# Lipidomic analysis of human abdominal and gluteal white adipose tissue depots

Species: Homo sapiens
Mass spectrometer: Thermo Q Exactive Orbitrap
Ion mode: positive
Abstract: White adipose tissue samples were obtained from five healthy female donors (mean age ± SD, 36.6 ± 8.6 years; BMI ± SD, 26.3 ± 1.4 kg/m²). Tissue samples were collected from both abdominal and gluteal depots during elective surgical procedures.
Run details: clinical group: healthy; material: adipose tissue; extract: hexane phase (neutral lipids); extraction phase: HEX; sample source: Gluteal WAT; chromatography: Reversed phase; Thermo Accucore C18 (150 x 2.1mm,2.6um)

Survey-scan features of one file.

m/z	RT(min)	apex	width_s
930.8146	16.66	5.6e5	16
832.7021	16.66	4.1e5	41
294.9393	16.66	3.2e5	307
814.6130	16.66	2.0e5	14
935.7657	16.66	1.8e5	14
885.6386	16.66	1.8e5	16
461.3281	16.66	1.5e5	14
354.8948	16.66	1.3e5	44
890.7253	16.70	1.0e6	25
817.6333	16.70	8.7e5	16
881.7205	16.70	8.4e5	36
420.8857	16.70	5.1e5	398
540.4698	16.70	4.4e5	22
870.6669	16.70	4.0e5	41
833.6062	16.70	2.6e5	11
923.7036	16.70	1.4e5	14
626.2365	16.70	1.3e5	35
902.7808	16.75	8.1e5	38
907.7364	16.75	5.7e5	22
895.6806	16.75	4.5e5	27
921.6955	16.75	4.1e5	33
855.7034	16.75	3.9e5	46
259.1326	16.75	1.5e5	46
745.5751	16.79	5.3e5	22
566.8898	16.79	3.3e5	390
565.6035	16.79	2.7e5	11
831.6483	16.79	1.9e5	57
536.4384	16.84	1.3e6	16
703.5855	16.84	1.2e6	16
797.6069	16.84	6.0e5	24
488.8734	16.84	3.3e5	427
719.5592	16.84	2.1e5	30
650.6454	16.88	8.4e5	14
732.6168	16.88	6.3e5	14
771.5907	16.88	5.7e5	33
672.6275	16.88	4.8e5	11
365.1061	16.88	2.0e5	446
624.8483	16.88	1.9e5	235
311.9295	16.88	1.8e5	542
298.3473	16.88	1.6e5	382
430.9146	16.93	8.7e5	398
1054.2974	16.93	7.9e5	13
362.9268	16.93	7.7e5	393
940.7966	16.93	6.4e5	73
945.7516	16.93	3.9e5	65
439.1511	16.93	1.6e5	387
267.1721	16.93	1.4e5	24
900.8019	16.93	1.2e5	22
351.0997	16.93	1.2e5	13
329.0055	16.97	6.6e5	416
498.9023	16.97	4.9e5	395
875.7691	16.97	3.0e5	16
572.4894	16.97	1.2e5	22
913.6665	17.02	1.2e6	16
913.7216	17.02	6.5e5	35
885.6934	17.02	5.1e5	35
922.6988	17.02	2.9e5	27
830.6858	17.02	2.4e5	35
422.8825	17.02	1.5e5	382
251.0005	17.02	1.3e5	272
887.6530	17.06	1.2e6	27
916.7403	17.06	1.2e6	35
876.7650	17.06	1.1e6	60
833.6642	17.06	1.1e6	19
849.6361	17.06	2.2e5	19
328.0819	17.06	1.8e5	446
984.8205	17.06	1.6e5	27
774.7347	17.06	1.4e5	16
823.6219	17.11	3.4e5	27
887.7076	17.11	3.2e5	13
857.7613	17.11	2.9e5	32
900.7008	17.11	2.9e5	35
849.7553	17.11	2.1e5	11
277.1287	17.11	1.8e5	400
618.3496	17.11	1.7e5	416
937.7241	17.15	1.3e6	19
908.7906	17.15	9.5e5	24
844.7065	17.15	6.2e5	11
856.7042	17.15	4.6e5	65
947.7095	17.15	2.8e5	14
882.7722	17.15	2.5e5	24
942.7546	17.20	1.3e6	32
850.7501	17.20	8.3e5	16
859.6776	17.20	4.9e5	14
593.4431	17.20	1.5e5	35
547.4729	17.24	9.4e5	32
854.6086	17.24	5.5e5	29
858.7609	17.24	3.0e5	35
942.8098	17.29	9.8e5	66
738.7160	17.29	8.5e5	16
828.5921	17.29	4.4e5	13
883.7763	17.29	3.9e5	32
948.7732	17.29	3.7e5	53
801.5751	17.29	2.7e5	16
808.7032	17.33	1.4e6	19
790.7905	17.33	9.2e5	19
934.8058	17.33	8.9e5	27
549.4889	17.33	8.1e5	24
573.4884	17.33	8.1e5	13
826.6916	17.33	6.2e5	29
